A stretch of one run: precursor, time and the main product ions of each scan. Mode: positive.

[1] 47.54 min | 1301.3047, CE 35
strong (>30%): 443.3077 1117.4238

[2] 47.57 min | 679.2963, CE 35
strong (>30%): 522.2867 643.2884 647.3489
medium (5-30%): 661.2930 629.3481 611.3229 464.3833 490.2508
weak (<5%): 523.2874 508.1943 373.1843 371.2507 619.3239

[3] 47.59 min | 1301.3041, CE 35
strong (>30%): 1244.2120 811.1688 1251.9099 847.0507 1052.2902 456.4692

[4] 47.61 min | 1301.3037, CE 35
strong (>30%): 984.9019 1139.3776 1018.1206

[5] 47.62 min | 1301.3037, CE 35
strong (>30%): 1284.3943 1154.4294

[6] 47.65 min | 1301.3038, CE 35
strong (>30%): 1169.6377 1172.0361 1242.2179 790.2380
medium (5-30%): 426.3384

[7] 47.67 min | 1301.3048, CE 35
strong (>30%): 1258.2136 1245.9427 1020.2994

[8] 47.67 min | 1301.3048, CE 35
strong (>30%): 1235.2769 1238.9885
medium (5-30%): 1082.8381 890.6125

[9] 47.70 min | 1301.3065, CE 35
strong (>30%): 1030.0874

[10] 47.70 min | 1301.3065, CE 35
strong (>30%): 1258.8000 1228.1595 1023.9969
medium (5-30%): 1283.4910

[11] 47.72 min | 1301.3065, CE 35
strong (>30%): 1020.1357

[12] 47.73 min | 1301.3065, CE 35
strong (>30%): 1019.9489 1187.1747 803.7228

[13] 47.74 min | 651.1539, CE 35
strong (>30%): 271.0869 519.1574
medium (5-30%): 565.2039 433.2172
weak (<5%): 475.2246

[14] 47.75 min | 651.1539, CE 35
strong (>30%): 271.1118 519.1771
medium (5-30%): 520.2300 272.1032 565.1426
weak (<5%): 433.1986 475.1703

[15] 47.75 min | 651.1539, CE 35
strong (>30%): 272.1035 271.0900 520.2070
medium (5-30%): 519.3083 521.2132 273.0827 566.1803
weak (<5%): 476.1779 434.0906 565.1828 433.1436

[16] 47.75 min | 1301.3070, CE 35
strong (>30%): 1258.3948 991.7876
medium (5-30%): 1256.4124

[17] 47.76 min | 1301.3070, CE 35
strong (>30%): 977.6293 976.8904 1070.0022

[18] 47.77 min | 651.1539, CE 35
strong (>30%): 271.0880 519.1811
medium (5-30%): 433.1854 565.1450
weak (<5%): 475.2426

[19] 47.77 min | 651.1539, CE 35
strong (>30%): 271.0714 519.1998
medium (5-30%): 272.0670 520.2840 565.1516
weak (<5%): 433.0635 475.0957

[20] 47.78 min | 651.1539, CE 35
strong (>30%): 271.0866 272.0891 520.1964
medium (5-30%): 519.2635 521.1625 273.1503 566.1635 434.0789 476.2330
weak (<5%): 475.2675 435.1654 634.1256 567.0555

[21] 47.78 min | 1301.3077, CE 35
strong (>30%): 815.7040 1230.1355 988.8403
medium (5-30%): 1103.9229

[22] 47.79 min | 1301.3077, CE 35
strong (>30%): 1255.8536 1093.9991 797.8451

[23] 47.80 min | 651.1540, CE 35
strong (>30%): 271.0677 519.1591
medium (5-30%): 433.1946
weak (<5%): 565.1232 475.1907 403.1778

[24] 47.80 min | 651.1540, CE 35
strong (>30%): 271.0994 519.1418
medium (5-30%): 520.2076 272.0867 565.1569
weak (<5%): 433.1033 475.1380

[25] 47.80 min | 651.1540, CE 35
strong (>30%): 271.1002 520.1968 272.0729
medium (5-30%): 519.1743 521.1469 273.1423 566.2102
weak (<5%): 434.1799 433.0568 476.2546 501.9875 608.1933 475.2357

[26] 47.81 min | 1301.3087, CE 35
strong (>30%): 1242.4811 1021.8328 824.3940

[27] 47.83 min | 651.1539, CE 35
strong (>30%): 271.0769 519.1669
medium (5-30%): 565.2029
weak (<5%): 433.1582 475.2592

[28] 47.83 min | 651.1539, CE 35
strong (>30%): 271.1012 519.1620
medium (5-30%): 520.2289 272.1088 565.1318
weak (<5%): 433.1459 475.1024

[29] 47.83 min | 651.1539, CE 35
strong (>30%): 271.0914 272.0710 520.1739
medium (5-30%): 519.1749 521.2119 273.1821 566.0027 476.2667 434.1073
weak (<5%): 475.5457 404.3000 567.2512 433.1059 608.2745

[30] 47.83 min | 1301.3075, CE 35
strong (>30%): 951.2123 1246.1862 1267.3248
medium (5-30%): 1021.9652

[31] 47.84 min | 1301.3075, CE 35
strong (>30%): 1070.2188 1007.8866 686.4993 873.7255
medium (5-30%): 1020.4314

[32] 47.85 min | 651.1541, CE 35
strong (>30%): 271.0869 519.2560
medium (5-30%): 565.2081
weak (<5%): 433.1952 475.2473

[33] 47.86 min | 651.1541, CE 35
strong (>30%): 271.0869 519.1561
medium (5-30%): 520.2142 272.0722 565.1611
weak (<5%): 433.1842 475.2674

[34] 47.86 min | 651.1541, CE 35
strong (>30%): 271.0909 272.0448 520.1965 519.3436
medium (5-30%): 521.1738 273.0520 566.1403 476.1444 434.1362
weak (<5%): 433.1343 502.2116 404.3169 634.2344 475.2798

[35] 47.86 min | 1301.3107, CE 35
strong (>30%): 1127.9517 972.1414

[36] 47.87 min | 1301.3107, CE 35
strong (>30%): 995.8149 757.7380 1023.4542 1022.1715 891.7515
medium (5-30%): 651.3643 583.5511

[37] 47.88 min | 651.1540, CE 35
strong (>30%): 271.0672 519.1750
medium (5-30%): 433.1934
weak (<5%): 565.2316 475.2101

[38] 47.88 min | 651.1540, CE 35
strong (>30%): 271.0847 519.1519
medium (5-30%): 272.0737 520.1945 565.1943
weak (<5%): 433.2129 475.1846

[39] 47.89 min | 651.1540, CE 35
strong (>30%): 520.1447 272.1044 271.0701
medium (5-30%): 519.1867 521.2457 273.0916 566.2222
weak (<5%): 476.1006 434.1708 433.2600

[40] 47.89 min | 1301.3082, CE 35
strong (>30%): 1019.8086

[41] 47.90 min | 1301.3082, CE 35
strong (>30%): 536.1979 1020.2535 1241.1949 858.0912 755.7449 1155.2144 1089.7605
medium (5-30%): 671.7799

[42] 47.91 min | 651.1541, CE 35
strong (>30%): 271.0836 519.2438
medium (5-30%): 565.1750
weak (<5%): 433.0987 475.2248

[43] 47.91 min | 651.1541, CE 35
strong (>30%): 271.1118 519.2004
medium (5-30%): 520.2425 272.1770 565.1110
weak (<5%): 433.2166 475.2186 403.2483

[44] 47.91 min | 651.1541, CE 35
strong (>30%): 271.0775 520.1510 272.0640
medium (5-30%): 519.1662 521.1591 273.1154 566.2266 434.1871
weak (<5%): 476.3429 475.5178 433.1920 634.0889

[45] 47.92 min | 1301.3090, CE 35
strong (>30%): 1105.6675 960.3687

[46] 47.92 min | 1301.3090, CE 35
strong (>30%): 931.8761 1020.0696

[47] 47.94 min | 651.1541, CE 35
strong (>30%): 271.0645 519.1880
medium (5-30%): 433.2078
weak (<5%): 565.1561 475.1708 403.1765

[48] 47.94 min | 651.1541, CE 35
strong (>30%): 271.0736 519.1629
medium (5-30%): 520.1982 272.1497
weak (<5%): 433.1363 565.1964 475.2567

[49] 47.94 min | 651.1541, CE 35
strong (>30%): 271.1022 272.0410 520.2016 519.3281
medium (5-30%): 521.2569 273.0920 566.1590 476.2510
weak (<5%): 434.1654 475.3384 404.2419

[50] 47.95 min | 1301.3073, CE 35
strong (>30%): 1239.8889 601.4731 1201.5275

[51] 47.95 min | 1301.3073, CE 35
strong (>30%): 945.0327 1012.4456 950.0057 1046.5020
medium (5-30%): 1085.0120

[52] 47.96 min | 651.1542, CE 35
strong (>30%): 271.0749 519.1485
medium (5-30%): 433.2043 565.2210
weak (<5%): 475.2271 501.2524 403.1877

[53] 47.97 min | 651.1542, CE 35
strong (>30%): 271.0736 519.1472
medium (5-30%): 272.0744 520.2264 565.1064 433.1211
weak (<5%): 475.1851 403.1237

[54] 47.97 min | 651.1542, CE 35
strong (>30%): 271.1002 272.0883 520.2081
medium (5-30%): 519.3209 521.1437 273.1898 566.1284 434.1298 476.2103
weak (<5%): 433.1743 404.3293

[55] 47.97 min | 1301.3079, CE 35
strong (>30%): 1020.0641 1180.5879
medium (5-30%): 1072.5966

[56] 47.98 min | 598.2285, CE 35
strong (>30%): 434.2702
medium (5-30%): 416.2218 270.1168 452.2842 252.1627
weak (<5%): 554.3286 455.2751

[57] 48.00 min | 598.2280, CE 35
strong (>30%): 434.2330
medium (5-30%): 416.2136 270.1326 452.2794 252.2494
weak (<5%): 554.3456 408.3052 455.2451

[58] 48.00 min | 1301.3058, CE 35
strong (>30%): 1258.9026

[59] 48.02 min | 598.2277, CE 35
strong (>30%): 434.2495
medium (5-30%): 416.2474 270.1372 452.2470 252.1293
weak (<5%): 554.4182

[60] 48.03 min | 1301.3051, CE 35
strong (>30%): 1272.6475 1047.9983
medium (5-30%): 1166.6368

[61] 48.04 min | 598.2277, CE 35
strong (>30%): 434.3377 416.3233
medium (5-30%): 452.2618 270.1843 252.0924 554.4138
weak (<5%): 455.2723

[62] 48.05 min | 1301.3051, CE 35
strong (>30%): 1301.1525

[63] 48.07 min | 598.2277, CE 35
strong (>30%): 434.2819 416.3046
medium (5-30%): 270.1627 452.3701 252.1103
weak (<5%): 554.3713

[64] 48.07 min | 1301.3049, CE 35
strong (>30%): 1255.8555

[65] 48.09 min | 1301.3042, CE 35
strong (>30%): 856.9380 1185.8203 1242.0380

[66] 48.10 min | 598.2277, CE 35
strong (>30%): 434.2209 416.2180
medium (5-30%): 270.1825 452.2950 252.0667
weak (<5%): 554.4313 455.3185 408.2548

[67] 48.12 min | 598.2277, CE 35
strong (>30%): 434.2218
medium (5-30%): 416.3363 270.2581 452.2780 252.2250
weak (<5%): 554.3262

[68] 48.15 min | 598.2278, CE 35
strong (>30%): 434.3518 416.2277
medium (5-30%): 252.1789 270.1987 452.2903
weak (<5%): 554.3654 455.1752

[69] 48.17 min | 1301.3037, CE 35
strong (>30%): 1242.3572 621.6392

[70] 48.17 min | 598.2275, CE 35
strong (>30%): 434.2356 416.2087
medium (5-30%): 452.2860 270.2170 252.1343
weak (<5%): 554.3901 455.2574

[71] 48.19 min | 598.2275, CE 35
strong (>30%): 434.3089 416.2872
medium (5-30%): 252.1897 270.1505 452.3344
weak (<5%): 554.4228 455.1833

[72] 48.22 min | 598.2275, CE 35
strong (>30%): 434.2166 416.2364
medium (5-30%): 252.1278 270.2092 452.2730
weak (<5%): 554.3182 455.2224

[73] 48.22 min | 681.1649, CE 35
strong (>30%): 301.1113 549.1667
medium (5-30%): 286.1860 595.1306 463.1633
weak (<5%): 505.2544 258.0836

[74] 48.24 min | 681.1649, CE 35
strong (>30%): 301.1330 549.2587
medium (5-30%): 286.1682 595.2367 463.1694
weak (<5%): 505.1261 258.0912

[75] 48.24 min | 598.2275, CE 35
strong (>30%): 434.2407 416.2096
medium (5-30%): 252.1008 452.2970 270.1946
weak (<5%): 554.4584 455.2797

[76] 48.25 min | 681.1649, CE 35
strong (>30%): 301.1334 549.1584
medium (5-30%): 302.1155 550.1866 286.1317 595.0967
weak (<5%): 463.1003 505.1290 258.1381 596.2012

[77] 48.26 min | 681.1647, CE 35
strong (>30%): 301.0862 549.1479
medium (5-30%): 286.1413 595.2468 463.1991
weak (<5%): 505.2329 258.0469

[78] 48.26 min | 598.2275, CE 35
strong (>30%): 434.2823 416.2731
medium (5-30%): 252.1798 270.1574 452.2532
weak (<5%): 554.4374 455.1790

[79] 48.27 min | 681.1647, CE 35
strong (>30%): 301.1418 549.2225
medium (5-30%): 302.1237 550.2467 286.0684 595.1381
weak (<5%): 463.2009 505.1695 258.0521

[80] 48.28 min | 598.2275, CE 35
strong (>30%): 434.2292 416.2192
medium (5-30%): 252.1804 270.1501 452.2894
weak (<5%): 554.4105 455.2396

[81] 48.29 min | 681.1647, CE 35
strong (>30%): 301.1480 549.1417
medium (5-30%): 302.1192 550.1616 286.1030 595.1221
weak (<5%): 505.1281 463.1794 596.0925 258.0804

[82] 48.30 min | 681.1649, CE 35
strong (>30%): 301.1059 549.1505
medium (5-30%): 286.1651 463.2092 595.1943
weak (<5%): 505.2121 258.1505 433.2440

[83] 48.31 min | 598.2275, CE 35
strong (>30%): 434.3105
medium (5-30%): 416.3067 252.1621 270.2086 452.3278
weak (<5%): 554.3276 455.2850

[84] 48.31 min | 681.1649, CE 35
strong (>30%): 301.1025 549.1528
medium (5-30%): 302.1094 550.1339 286.0597 595.1366
weak (<5%): 463.1420 505.1756 258.1620 596.2123

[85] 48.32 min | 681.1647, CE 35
strong (>30%): 301.1101 549.1589
medium (5-30%): 286.1073 595.1985 463.2204
weak (<5%): 505.1952 257.9928

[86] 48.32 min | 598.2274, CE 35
strong (>30%): 434.2441 416.2967
medium (5-30%): 252.1546 270.1999 452.2741
weak (<5%): 554.4609 455.2034 408.2807

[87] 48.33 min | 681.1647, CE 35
strong (>30%): 301.1213 549.1169
medium (5-30%): 302.1125 550.2362 286.0969 595.1252
weak (<5%): 463.1115 505.1133 258.1478 596.1786

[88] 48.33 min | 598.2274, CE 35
strong (>30%): 434.2055
medium (5-30%): 416.2231 435.3256 252.0970 270.1901 452.2808 417.2211
weak (<5%): 554.4153 455.2069 271.1664

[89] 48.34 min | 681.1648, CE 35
strong (>30%): 301.0984 549.1553
medium (5-30%): 286.1359 595.0931 463.1981 505.0716
weak (<5%): 258.1134

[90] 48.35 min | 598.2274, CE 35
strong (>30%): 434.2814 416.2554
medium (5-30%): 252.1481 452.2789 270.2228
weak (<5%): 554.4168 455.1735

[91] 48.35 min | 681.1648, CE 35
strong (>30%): 301.0945 549.1880
medium (5-30%): 302.1983 550.2128 286.0809 595.1213
weak (<5%): 463.0993 505.1469 258.0643 596.1278

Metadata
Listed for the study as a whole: Petroselinum crispum, blank sample
MS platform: LTQ-FT (Thermo Fisher Scientific)
Sample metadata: cultivar: Paramount; treatment: cultivation shelf grown; tissue: shoot; organism: Petroselinum crispum
Project: LC-MS analysis of parsley
